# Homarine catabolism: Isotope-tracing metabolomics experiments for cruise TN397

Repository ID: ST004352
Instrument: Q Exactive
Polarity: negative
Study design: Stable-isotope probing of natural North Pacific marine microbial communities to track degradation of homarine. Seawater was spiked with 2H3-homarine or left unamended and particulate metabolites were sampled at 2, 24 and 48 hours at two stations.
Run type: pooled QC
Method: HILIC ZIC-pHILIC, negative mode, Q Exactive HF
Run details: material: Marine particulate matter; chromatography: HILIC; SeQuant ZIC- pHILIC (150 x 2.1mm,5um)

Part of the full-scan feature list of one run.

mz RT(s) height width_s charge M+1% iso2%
160.0621 510 9.2e4 11 - - -
179.0568 510 6.2e4 17 - - -
148.0620 510 4.2e4 14 - - -
146.0451 511 7.7e4 12 - - -
77.9685 511 6.7e4 39 - - -
135.0554 511 5.7e4 28 - - -
127.0503 511 4.6e4 20 - - -
178.0616 511 4.1e4 6 - - -
84.0080 512 1.5e5 32 - - -
132.9533 512 8.8e4 8 - - -
214.0807 512 7.3e4 22 - - -
248.7664 512 5.7e4 8 - - -
94.9307 512 4.3e4 9 - - -
100.0029 513 5.0e4 49 - - -
169.8334 514 7.8e4 17 - - -
167.8360 514 6.1e4 34 - - -
74.9608 514 5.8e4 47 - - -
134.8937 515 3.8e5 24 - - -
136.0395 515 8.3e4 14 - - -
150.0301 515 4.5e4 43 - - -
136.8908 515 1.3e5 61 - - -
132.8669 515 7.4e4 32 - - -
188.0928 515 6.2e4 38 - - -
133.0591 515 5.8e4 20 - - -
123.0190 515 5.8e4 29 - - -
216.0889 515 5.3e4 15 - - -
187.0972 515 5.0e4 17 - - -
108.0387 515 4.6e4 32 - - -
96.0192 515 4.5e4 9 - - -
139.0504 515 4.2e4 19 - - -
188.0573 515 3.8e4 9 - - -
140.0457 516 6.6e4 35 - - -
136.8766 516 6.2e4 48 - - -
74.9927 517 7.8e4 10 - - -
96.0080 518 7.4e4 51 - - -
123.0667 518 4.4e4 18 - - -
94.0036 518 3.8e4 17 - - -
135.8939 519 6.1e4 33 - - -
284.2679 519 5.2e4 37 - - -
130.9564 520 3.2e5 54 - - -
167.0126 520 1.4e5 50 - - -
61.0365 520 8.8e4 29 - - -
96.9208 520 4.7e4 10 - - -
407.1561 520 4.6e4 8 - - -
117.0186 520 4.0e4 13 - - -
256.0596 521 9.2e4 20 - - -
138.8744 521 6.9e4 39 - - -
184.9269 521 4.0e4 10 - - -
134.8937 522 3.6e5 65 - - -
170.9963 522 7.9e4 39 - - -
242.1039 522 5.5e4 28 - - -
91.0389 522 4.6e4 28 - - -
182.9296 523 5.6e4 14 - - -
157.9075 524 1.1e5 28 - - -
293.1763 524 4.6e4 15 - - -
471.9436 524 3.7e4 14 - - -
61.0174 525 3.4e5 7 - - -
180.0522 525 3.1e5 13 - - -
132.9534 525 1.2e5 35 - - -
134.8643 525 5.8e4 59 - - -
129.0548 526 3.7e4 31 - - -
249.0576 527 3.7e4 6 - - -
186.0435 528 5.5e4 23 - - -
242.0784 528 4.0e4 9 - - -
119.0605 528 4.3e4 17 - - -
278.0551 528 4.2e4 9 - - -
151.0617 528 4.2e4 7 - - -
84.0273 528 4.1e4 6 - - -
135.0302 528 3.9e4 6 - - -
332.9165 529 6.4e4 30 - - -
314.9058 529 4.3e4 33 - - -
259.9363 529 3.8e4 8 - - -
155.9104 530 1.5e5 24 - - -
132.8854 530 1.3e5 15 - - -
178.0365 530 8.7e4 19 - - -
152.0015 530 4.4e4 43 - - -
331.9192 530 3.9e4 27 - - -
209.9339 531 1.1e5 31 - - -
312.9088 531 7.5e4 37 - - -
211.9311 531 4.9e4 29 - - -
96.9207 532 6.6e4 16 - - -
215.0095 532 4.8e4 19 - - -
154.0172 534 1.9e5 28 - - -
101.0233 534 7.6e4 23 - - -
124.0507 535 2.4e5 31 - - -
90.0087 535 1.8e5 4 - - -
186.0780 535 1.4e5 8 - - -
173.0827 535 7.7e4 7 - - -
61.0362 535 5.5e4 17 - - -
183.0670 535 5.0e4 16 - - -
158.0464 535 5.0e4 42 - - -
239.1062 535 4.3e4 5 - - -
330.9193 536 1.3e5 22 - - -
232.9246 536 7.6e4 17 - - -
154.9465 536 4.4e4 24 - - -
135.0301 536 3.8e4 6 - - -
210.9314 537 3.9e5 37 - - -
288.9093 537 7.1e4 12 - - -
196.0742 537 4.8e4 8 - - -
328.1689 537 4.0e4 31 - - -
61.0174 538 3.5e5 15 - - -
286.9122 538 1.3e5 34 - - -
133.0146 538 6.7e4 13 - - -
248.7663 538 5.0e4 13 - - -
166.0616 538 4.5e4 19 - - -
94.9308 538 3.7e4 11 - - -
471.9433 539 4.6e4 9 - - -
117.0192 539 3.9e4 7 - - -
175.0614 540 1.3e5 20 - - -
138.0299 540 5.5e4 13 - - -
151.0617 540 4.5e4 17 - - -
270.1117 540 1.1e5 14 - - -
186.0183 541 1.8e5 11 - - -
214.0809 541 6.1e4 17 - - -
155.0107 541 5.4e4 16 - - -
182.0586 541 4.0e4 7 - - -
94.9240 542 3.9e5 59 - - -
130.8883 542 3.2e5 61 - - -
196.0646 542 1.9e5 106 - - -
188.0154 542 7.3e4 10 - - -
139.0505 543 4.0e4 22 - - -
96.9209 544 6.6e4 18 - - -
258.9211 545 4.7e4 42 - - -
131.0354 546 3.1e5 15 - - -
122.0350 546 2.7e5 12 - - -
171.0670 546 1.8e5 17 - - -
147.0668 546 1.6e5 16 - - -
91.0210 546 1.2e5 26 - - -
116.0244 546 1.1e5 12 - - -
161.0460 546 8.7e4 7 - - -
160.0509 546 7.6e4 9 - - -
179.0568 546 7.5e4 5 - - -
164.0458 546 6.5e4 5 - - -
200.0937 546 5.5e4 22 - - -
133.0591 546 5.5e4 15 - - -
225.0892 546 5.1e4 41 - - -
126.0300 546 4.5e4 14 - - -
137.0460 546 4.2e4 13 - - -
119.0354 546 4.1e4 16 - - -
174.0777 546 4.1e4 9 - - -
191.0568 546 4.0e4 20 - - -
178.0616 546 3.9e4 12 - - -
66.0085 547 2.0e5 13 - - -
124.0507 547 1.8e5 89 - - -
149.0460 547 1.0e5 6 - - -
172.0277 547 9.0e4 16 - - -
108.0557 547 8.2e4 18 - - -
189.0776 547 7.8e4 16 - - -
160.0621 547 6.7e4 12 - - -
187.0619 547 6.7e4 16 - - -
135.0303 547 6.0e4 18 - - -
120.0193 547 5.2e4 28 - - -
184.0623 547 4.9e4 13 - - -
258.0988 547 4.8e4 15 - - -
186.0434 547 4.8e4 13 - - -
94.0036 547 4.5e4 17 - - -
94.0400 547 4.4e4 16 - - -
142.0402 547 4.1e4 14 - - -
156.0559 547 4.0e4 11 - - -
125.0347 548 1.2e5 13 - - -
162.0956 548 1.2e5 18 - - -
202.0731 549 5.5e4 10 - - -
248.0536 550 2.6e5 141 - - -
195.0440 550 4.4e4 6 - - -
289.0701 550 1.5e5 11 - - -
61.0010 551 2.2e5 10 - - -
412.1480 551 5.4e4 17 - - -
128.9983 551 4.5e4 42 - - -
291.0670 553 4.0e4 9 - - -
174.0667 554 4.0e4 13 - - -
155.0354 554 4.0e4 9 - - -
183.9511 557 3.7e4 51 - - -
96.9209 559 6.0e4 7 - - -
136.8907 563 9.2e4 21 - - -
99.0188 563 9.9e4 10 - - -
185.9491 563 4.8e4 26 - - -
108.0386 563 4.0e4 29 - - -
182.0930 563 3.7e4 10 - - -
96.9209 564 7.6e4 8 - - -
247.0608 564 7.3e4 19 - - -
61.0360 564 6.0e4 25 - - -
162.0770 567 5.5e4 17 - - -
98.0348 567 4.7e4 10 - - -
142.9720 568 2.6e5 16 - - -
79.0290 568 3.7e4 10 - - -
107.0240 571 1.7e5 34 - - -
108.0192 571 1.2e5 27 - - -
142.0402 571 4.8e4 14 - - -
188.0573 571 4.6e4 11 - - -
119.0604 571 4.0e4 51 - - -
78.9177 573 3.5e5 6 - - -
96.9210 573 8.1e4 19 - - -
198.9538 573 3.8e4 14 - - -
152.9950 574 2.0e5 12 - - -
99.0188 574 9.1e4 6 - - -
61.0175 575 1.7e5 6 - - -
114.0550 576 1.4e5 10 - - -
94.9240 576 3.6e5 5 - - -
480.9094 577 7.9e4 10 - - -
80.9157 578 3.7e5 31 - - -
90.0087 578 1.7e5 28 - - -
115.0291 578 3.8e4 18 - - -
180.0660 579 4.4e4 25 - - -
78.9177 580 2.8e5 11 - - -
122.0350 581 2.1e5 28 - - -
91.0291 582 4.3e5 24 - - -
89.0133 582 1.1e5 8 - - -
99.0188 582 1.1e5 8 - - -
318.0614 582 6.6e4 17 - - -
156.0560 582 4.1e4 29 - - -
195.0439 582 3.8e4 39 - - -
95.9791 583 2.4e5 31 - - -
73.0284 583 7.8e4 30 - - -
119.0241 585 7.4e4 12 - - -
282.0846 585 5.5e4 13 - - -
187.0972 586 7.5e4 9 - - -
128.8912 590 3.3e5 68 - - -
210.0592 590 4.7e4 23 - - -
93.0195 591 8.3e4 6 - - -
96.9210 591 7.3e4 14 - - -
96.0193 591 4.0e4 30 - - -
414.1635 592 6.9e4 16 - - -
622.9980 592 4.9e4 14 - - -
61.0008 593 1.5e5 18 - - -
99.0188 593 9.4e4 9 - - -
128.0092 593 4.9e4 22 - - -
130.0401 594 2.7e5 53 - - -
122.0350 594 2.1e5 33 - - -
107.0240 594 1.7e5 52 - - -
186.0780 594 1.2e5 16 - - -
89.0134 594 1.1e5 12 - - -
112.0142 594 7.7e4 27 - - -
146.0715 594 7.6e4 11 - - -
184.0624 594 6.3e4 8 - - -
202.0731 594 6.2e4 31 - - -
452.1374 594 5.3e4 14 - - -
94.0036 594 4.7e4 11 - - -
213.0892 594 4.2e4 54 - - -
200.0937 594 4.0e4 42 - - -
174.0667 594 3.7e4 6 - - -
94.9240 595 3.4e5 12 - - -
112.9982 595 1.8e5 15 - - -
93.0196 595 6.9e4 4 - - -
126.0299 595 3.7e4 14 - - -
99.0189 596 1.0e5 5 - - -
74.9390 597 4.0e5 31 - - -
450.1404 597 1.3e5 16 - - -
61.0173 598 1.9e5 10 - - -
143.0453 598 5.2e4 10 - - -
623.9969 598 4.3e4 14 - - -
162.0956 599 2.9e5 12 - - -
250.0489 599 9.0e4 66 - - -
93.0196 599 6.6e4 11 - - -
412.1479 599 3.9e4 13 - - -
158.0464 599 3.8e4 36 - - -
105.0182 600 7.3e4 12 - - -
91.0291 601 3.1e5 41 - - -
149.0455 601 8.2e4 21 - - -
116.0011 601 4.8e4 40 - - -
202.0404 602 6.9e4 12 - - -
61.0007 602 1.3e5 28 - - -
99.0188 602 8.3e4 4 - - -
204.0375 602 6.0e4 11 - - -
128.8912 603 4.2e5 13 - - -
289.0700 603 3.2e5 12 1 12 32
257.9393 603 1.8e5 26 - - -
141.0661 604 1.0e5 11 - - -
80.0243 604 9.5e4 22 - - -
155.0107 604 8.8e4 12 - - -
259.9363 604 5.6e4 22 - - -
194.8035 604 4.4e4 39 - - -
97.0184 604 3.9e4 15 - - -
174.0248 604 3.9e4 21 - - -
76.9869 605 1.5e5 4 - - -
166.0635 605 1.1e5 11 - - -
61.0174 606 1.3e5 7 - - -
96.9210 607 8.7e4 47 - - -
187.0613 608 6.1e4 15 - - -
167.0126 610 2.6e5 22 - - -
178.9490 610 3.9e4 56 - - -
695.9993 610 3.7e4 6 - - -
99.0189 612 8.1e4 9 - - -
131.0009 613 5.3e4 6 - - -
92.0243 613 3.7e5 20 - - -
94.9240 614 3.8e5 10 - - -
61.0012 614 7.9e4 8 - - -
186.0435 614 4.1e4 30 - - -
61.0166 615 2.4e5 7 - - -
97.0183 616 4.8e4 7 - - -
140.0012 616 4.0e4 37 - - -
327.1203 617 9.6e4 11 - - -
94.9240 618 3.6e5 14 - - -
110.9250 619 1.7e5 63 - - -
130.9564 622 2.1e5 21 - - -
498.9913 622 5.5e4 6 - - -
385.4823 622 5.2e4 18 - - -
245.1144 622 4.7e4 14 - - -
106.9217 623 1.6e5 36 - - -
552.6596 623 3.8e4 12 - - -
695.9997 624 6.0e4 19 - - -
215.0096 624 4.6e4 77 - - -
99.0187 625 7.0e4 5 - - -
110.9158 626 8.4e4 25 - - -
130.9563 627 2.2e5 7 - - -
568.9959 627 5.5e4 8 - - -
838.0075 628 9.5e4 7 - - -
498.3255 628 5.4e4 16 - - -
836.0099 628 5.3e4 21 - - -
410.9851 628 5.1e4 19 - - -
492.4871 628 4.5e4 22 - - -
307.1038 628 4.3e4 21 - - -
167.0204 629 2.2e5 12 - - -
124.0506 629 1.3e5 6 - - -
488.4932 629 5.0e4 21 - - -
837.3417 629 4.8e4 12 - - -
355.9847 630 1.4e5 20 - - -
357.9819 630 9.6e4 24 - - -
96.9591 630 7.3e4 15 - - -
270.1118 630 5.1e4 11 - - -
302.9812 630 4.4e4 22 - - -
409.9863 631 1.7e5 25 - - -
127.0503 631 7.9e4 12 - - -
839.0045 631 5.4e4 32 - - -
381.4881 631 5.1e4 23 - - -
438.4855 631 4.8e4 13 - - -
785.0040 631 4.1e4 8 - - -
144.9691 632 3.7e5 40 - - -
329.4831 632 1.8e5 25 - - -
160.0608 632 1.5e5 10 - - -
119.0895 632 1.3e5 9 - - -
331.4802 632 9.2e4 27 - - -
513.9962 632 4.2e4 19 - - -
465.9852 632 4.1e4 20 - - -
489.4914 633 1.1e5 18 - - -
466.9839 633 6.1e4 41 - - -
191.0560 633 4.0e4 14 - - -
145.0689 634 1.8e5 10 - - -
76.9869 634 9.4e4 8 - - -
164.0863 634 8.6e4 10 - - -
491.4888 634 5.1e4 39 - - -
142.0501 634 4.1e4 7 - - -
250.9765 635 1.8e5 39 - - -
621.9996 635 7.1e4 17 - - -
516.9916 635 6.1e4 11 3 50 -
301.9829 636 2.7e5 39 - - -
123.9483 636 2.7e5 45 - - -
462.9900 636 2.1e5 36 - - -
464.9869 636 1.6e5 26 - - -
622.9981 636 7.0e4 22 - - -
408.9882 636 6.5e4 12 - - -
837.0077 636 5.5e4 12 - - -
838.6728 636 5.4e4 22 - - -
514.9947 636 4.5e4 15 - - -
356.9832 637 2.1e5 28 - - -
106.9217 637 2.0e5 18 - - -
246.9824 637 1.6e5 36 - - -
330.4815 637 1.5e5 24 - - -
199.9698 637 1.2e5 36 - - -
407.9894 637 1.1e5 29 - - -
277.0932 637 1.1e5 14 - - -
383.4848 637 9.6e4 17 - - -
623.9965 637 9.1e4 18 - - -
382.4864 637 8.4e4 19 - - -
327.4860 637 8.4e4 28 - - -
345.1308 637 7.9e4 10 - - -
624.9950 637 7.7e4 18 - - -
435.4901 637 7.7e4 19 - - -
203.0559 637 7.3e4 11 - - -
437.4868 637 7.0e4 11 - - -
597.4954 637 6.9e4 18 - - -
598.4936 637 6.8e4 18 1 59 39
543.4936 637 6.1e4 12 - - -
625.9942 637 6.1e4 14 1 42 -
569.9953 637 5.4e4 24 - - -
384.4835 637 5.2e4 19 - - -
332.4787 637 4.8e4 24 - - -
732.0009 637 4.7e4 16 - - -
544.4921 637 4.5e4 21 - - -
730.0042 637 4.4e4 27 - - -
487.4949 637 4.4e4 17 - - -
783.0068 637 3.8e4 23 - - -
621.0009 637 3.7e4 31 - - -
413.9807 637 3.7e4 29 - - -
463.9882 638 1.2e5 22 - - -
305.9771 638 1.0e5 40 - - -
127.9424 638 1.0e5 35 - - -
515.9931 638 1.0e5 26 - - -
490.4897 638 8.4e4 19 - - -
436.4882 638 7.5e4 9 - - -
595.4982 638 6.5e4 19 - - -
146.9662 638 4.5e4 50 - - -
542.4952 638 4.1e4 23 - - -
551.3288 638 4.1e4 8 - - -
519.9873 638 4.0e4 24 - - -
179.0560 638 3.7e4 21 - - -
328.4845 639 1.7e5 33 - - -
299.9858 639 1.4e5 27 - - -
411.9836 639 7.9e4 20 - - -
99.0188 639 7.6e4 13 - - -
696.6657 639 6.9e4 12 - - -
